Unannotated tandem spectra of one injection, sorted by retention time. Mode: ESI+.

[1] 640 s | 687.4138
687.4114	100
685.5787	13
685.4413	25
685.3309	15
647.3683	12
617.0667	18
592.7984	12
557.5153	16
549.4902	14
546.3680	15
531.2524	13
517.4153	14
481.2681	12
474.3074	13
461.2849	12
400.7280	13
352.9192	14
340.7805	12
271.8878	12
257.1501	18
229.1440	15
206.1031	13
205.1041	14
191.9076	15
190.8983	12
181.9398	19
177.1111	12
122.1099	16

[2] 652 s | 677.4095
677.4023	100
675.5320	21
662.4763	23
661.4383	17
631.3793	15
616.9922	15
607.3802	19
606.5151	21
605.3716	43
602.5709	16
549.3193	55
513.3940	15
503.4616	20
495.2645	18
481.0018	23
445.1577	16
440.4310	17
417.2939	15
412.9805	17
299.3156	20
292.9123	15
261.9922	17
256.8217	15
218.9177	15
208.9062	19
205.0427	16
184.8887	17
161.7986	17

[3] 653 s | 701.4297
701.4332	100
698.4758	5
679.4650	7
675.4346	6
651.3769	7
644.3694	5
643.5219	8
613.3903	6
518.2445	5
489.2873	6
445.2934	5
439.8445	5
421.0599	5
387.1808	5
360.2171	6
319.2049	5
262.8690	6
258.2804	7
257.0806	5
215.1386	5
204.9865	6
197.0783	5
197.0308	6
196.8634	5
193.0471	5
139.0844	5
117.0915	6
87.0447	8

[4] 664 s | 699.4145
699.4188	100
697.5076	12
653.0019	11
623.3957	10
617.0047	11
579.3456	13
561.0978	12
481.3004	16
473.2663	15
469.3264	10
412.3846	15
370.9044	11
364.9601	14
313.1891	11
311.2853	10
285.2551	12
233.1826	14
218.9193	13
208.8870	11
190.8935	13
187.0651	13
185.1479	18
145.0836	13
138.0549	17
135.0029	13
125.0760	15
115.0884	17
87.0447	12

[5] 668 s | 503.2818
503.2847	100
501.5785	15
501.5206	11
501.3646	13
501.3477	13
500.5210	30
473.1536	13
469.7998	12
458.2852	18
457.2780	21
446.2504	14
443.3158	14
400.2318	14
360.2020	13
343.7971	15
320.1859	21
277.0656	14
270.9684	12
244.9407	11
238.2393	12
216.9197	16
164.0065	16
140.9638	12
139.0117	17
135.0097	14
132.9917	14
101.0618	14
96.9206	12

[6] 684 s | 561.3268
561.3266	55
559.5206	100
559.3830	76
515.4388	12
426.2608	14
380.9949	14
371.1689	15
327.3321	16
322.9846	16
308.2941	12
299.3015	11
288.2141	16
284.9432	12
284.2892	16
283.0237	15
282.2804	14
279.2740	11
272.8867	12
258.1051	12
252.8974	20
233.0674	15
215.1680	11
210.0523	12
206.8866	12
186.8940	14
184.8884	14
135.0065	27
121.0102	15

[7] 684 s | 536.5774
536.5733	100
533.3536	11
506.1080	12
499.2846	11
492.5533	14
485.5007	11
447.7555	11
415.0453	19
410.0348	11
394.4434	11
375.8198	12
299.3060	42
299.0572	12
297.3498	12
283.2899	17
282.2794	38
281.3006	19
281.1574	14
264.2861	16
256.2562	11
242.2883	13
226.9523	12
204.0572	12
190.7893	10
166.0957	14
149.0419	13
139.9204	12
138.9064	13

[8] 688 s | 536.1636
426.8065	17
417.0230	28
416.0440	24
415.0305	16
399.0064	17
380.4693	18
344.9769	43
341.0129	23
301.0636	23
300.2988	18
300.0613	28
299.3058	17
299.0624	65
283.0451	20
282.3238	38
282.2776	100
282.0536	20
281.2964	31
281.0491	86
265.0221	28
239.0878	33
225.0402	19
223.0583	16
212.0843	17
177.0554	18
172.0498	21
149.0434	44
147.0668	42

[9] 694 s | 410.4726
410.4704	100
408.1768	8
353.0958	4
343.2225	8
340.3523	8
338.8870	4
336.1189	6
307.1535	7
256.2559	9
244.9345	9
242.9073	5
217.0849	6
216.9794	8
214.2561	8
213.1722	8
209.0737	7
199.8535	5
186.2258	10
186.1824	6
135.0028	8
76.8919	6

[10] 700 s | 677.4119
677.4025	100
675.3994	9
666.5892	12
661.5129	10
632.4218	11
619.3577	10
617.3409	12
607.3953	11
602.6372	12
601.0182	16
553.3528	14
443.3122	10
433.1257	11
407.8681	10
393.3466	9
364.3606	9
286.9432	11
282.2751	13
278.1888	10
256.9089	13
237.0660	15
230.1360	12
206.8981	11
203.0759	10
164.9270	15
135.1185	10
135.0030	12
90.9755	10

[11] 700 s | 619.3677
619.3663	100
617.4694	13
615.5909	13
598.9586	11
575.3625	11
574.3807	12
573.3519	23
557.5458	14
540.0094	13
524.6091	13
475.9916	11
450.3462	11
385.1875	12
381.3248	12
342.2329	10
340.2097	15
339.7076	17
332.3253	15
319.9943	14
290.9608	15
289.9140	14
286.9904	12
269.2503	16
264.2667	11
242.0656	15
203.0985	10
175.0307	12
111.1079	14

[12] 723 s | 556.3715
553.8511	57
553.6058	45
536.3666	54
507.5717	80
495.5674	45
464.5291	67
432.9688	54
369.4287	59
359.0944	45
343.1973	51
328.3513	59
307.1018	52
299.1935	54
297.2300	59
283.3250	65
270.9624	73
269.3079	67
264.2637	57
255.2867	47
254.2823	68
223.0596	71
218.9196	100
200.9570	45
176.9744	61
162.0525	68
133.0837	70
99.1131	58
90.9774	67

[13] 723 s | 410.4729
410.4738	100
408.3948	11
408.3627	6
354.1621	7
292.1594	8
270.3151	12
256.9507	13
240.2786	11
238.2553	6
216.9244	11
205.0440	13
184.2055	7
182.9585	8
182.9020	11
158.1516	11
140.0758	6
124.9007	15
107.9667	8
83.0977	16
82.9437	12

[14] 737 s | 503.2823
503.2812	100
501.5405	11
500.5246	12
457.2799	45
444.9786	10
437.2010	13
416.2400	10
411.2771	10
399.2346	11
324.3322	9
318.2182	9
308.7823	10
274.9453	11
252.8748	20
243.7691	13
241.1011	13
236.9186	12
228.1226	14
219.0514	15
216.9207	12
206.1207	11
184.8907	15
175.0777	12
174.0167	9
164.9241	14
158.0235	10
107.9704	16
95.0083	18

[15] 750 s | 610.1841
525.2772	13
419.9996	17
418.9897	31
416.0465	28
415.0340	30
400.9888	24
373.0771	20
371.1066	14
357.0688	27
356.0676	42
355.0695	100
310.3052	16
300.0603	16
299.0640	35
286.0092	30
285.0109	50
281.0497	25
270.7815	13
253.0390	13
240.0937	16
239.0957	35
227.1867	15
221.0823	50
149.0779	15
149.0448	14
142.1201	14
135.0043	27
107.9641	13

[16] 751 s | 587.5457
587.5476	100
585.4897	17
574.5173	12
571.2914	9
546.9870	14
531.5143	9
427.2699	12
410.1907	11
334.8841	12
316.2247	11
308.8659	10
298.9966	12
290.1231	12
284.2818	12
282.0840	14
270.9778	14
266.8510	14
250.1760	11
226.9509	12
226.8512	11
208.9380	12
196.8716	11
190.1030	10
175.0355	18
135.0025	14
133.9837	11
127.0711	15
90.9752	13

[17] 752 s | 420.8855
419.2813	27
419.2509	39
419.1695	33
418.4006	53
416.8164	59
383.0030	49
355.2730	33
353.2713	26
351.0023	40
322.1549	47
321.1478	45
286.3135	25
256.2717	28
244.2941	38
230.1237	36
226.9496	100
221.0597	33
216.9165	35
200.1965	47
187.1112	39
181.9483	35
177.0164	41
169.0030	40
161.0617	32
158.9646	32
146.9872	47
134.9990	29
107.9643	40

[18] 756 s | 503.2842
503.2852	100
501.3781	8
501.3469	20
500.5334	8
458.3025	8
457.2775	34
437.2344	13
402.2107	8
399.2316	26
388.1592	10
361.1306	9
354.0899	9
341.2109	9
282.9899	11
244.9811	8
240.9192	12
227.9606	10
223.9983	12
206.8806	12
184.8908	11
176.0708	8
162.9974	9
155.0268	8
139.0703	12
137.0057	10
135.0005	14
116.8716	8
96.9205	11

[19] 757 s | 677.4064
677.4061	100
663.4600	14
631.4002	22
543.0142	11
512.8769	10
507.3368	12
505.3552	11
452.1941	11
364.9857	11
342.8866	13
313.2726	14
287.9937	11
284.2882	10
270.9743	14
269.0048	11
255.2380	11
226.9553	16
217.0873	12
216.9321	13
208.8994	11
184.9743	11
158.9642	10
135.0078	14
131.0363	17
123.0387	10
90.9733	12
87.0408	13
80.9460	11

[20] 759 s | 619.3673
619.3651	100
617.4046	23
560.3746	14
554.9668	16
515.3121	22
492.8865	22
484.9880	17
477.9916	14
462.9958	18
436.2959	17
435.0138	17
366.8994	13
357.1866	15
352.3231	14
349.8760	13
335.3651	18
292.2335	13
282.3116	21
282.2816	15
247.0172	14
219.0958	18
216.9252	17
206.8909	23
139.0305	14
135.0029	16
132.9849	16
87.0373	17
74.0427	16

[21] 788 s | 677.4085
677.4019	23
675.4836	7
673.5424	6
664.4576	19
663.4550	40
608.3951	22
607.4567	7
607.3907	58
603.6006	6
603.0195	7
552.3351	22
551.3288	100
496.2640	22
495.2634	95
456.8592	7
449.1844	7
440.2181	7
439.2010	20
406.9351	6
390.9787	7
368.9872	7
344.9393	6
344.8765	7
291.1017	6
290.9287	6
216.9814	6
216.9217	8
158.9639	7

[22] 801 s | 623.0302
623.0305	100
621.4114	58
560.9954	33
559.0385	27
558.0568	43
558.0106	46
545.3477	25
540.0079	80
491.2943	45
478.9827	41
478.0219	39
476.9835	37
457.9834	26
455.9777	37
420.2364	25
415.9809	25
409.7726	26
407.0490	28
393.9685	47
331.9625	33
311.2991	33
309.9649	34
299.0175	27
290.0117	29
288.9903	28
269.9941	25
268.9238	44
238.8748	30

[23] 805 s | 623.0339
623.0351	86
540.0059	100
539.4307	23
527.9229	18
526.2800	20
503.7527	20
478.9516	19
477.9867	31
477.6692	19
475.9916	26
467.9268	22
455.9826	32
422.7580	19
415.9677	19
413.9773	18
395.8372	19
393.9661	58
369.6911	18
351.9681	43
334.9314	18
333.8554	21
302.8621	20
290.9261	20
284.1980	18
264.2628	18
204.9777	19
202.8742	21
188.9153	21

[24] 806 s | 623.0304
623.0292	91
602.0250	30
601.7178	20
589.6859	18
540.0048	100
519.6878	17
477.9890	53
476.3705	18
475.9840	23
468.3263	21
455.9828	38
454.9711	21
443.7246	22
440.8362	20
436.7597	17
413.9684	19
396.8656	17
395.8327	20
379.8187	18
353.9654	18
335.7973	17
297.7944	21
289.9356	20
269.8987	19
213.9356	20
154.9324	21
135.0025	18
123.9953	21

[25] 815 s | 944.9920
923.0828	61
906.0045	55
857.5939	55
842.0928	72
836.7539	61
824.8137	74
820.7596	84
819.5300	51
815.7955	100
788.3574	92
776.7522	51
750.9265	54
719.4677	51
711.4761	63
666.8234	59
648.7354	58
423.1585	67
412.2465	71
270.1832	50
268.9071	74
254.9683	57
253.2129	51
229.1263	83
173.8933	63
159.9785	70
159.0721	74
157.1176	72
120.0830	76

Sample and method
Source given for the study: Homo sapiens
Acquired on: maXis
Preparation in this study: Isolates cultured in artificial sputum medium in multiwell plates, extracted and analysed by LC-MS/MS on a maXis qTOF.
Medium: artificial sputum medium
Material: culture
Title: CF Strains ASM Media
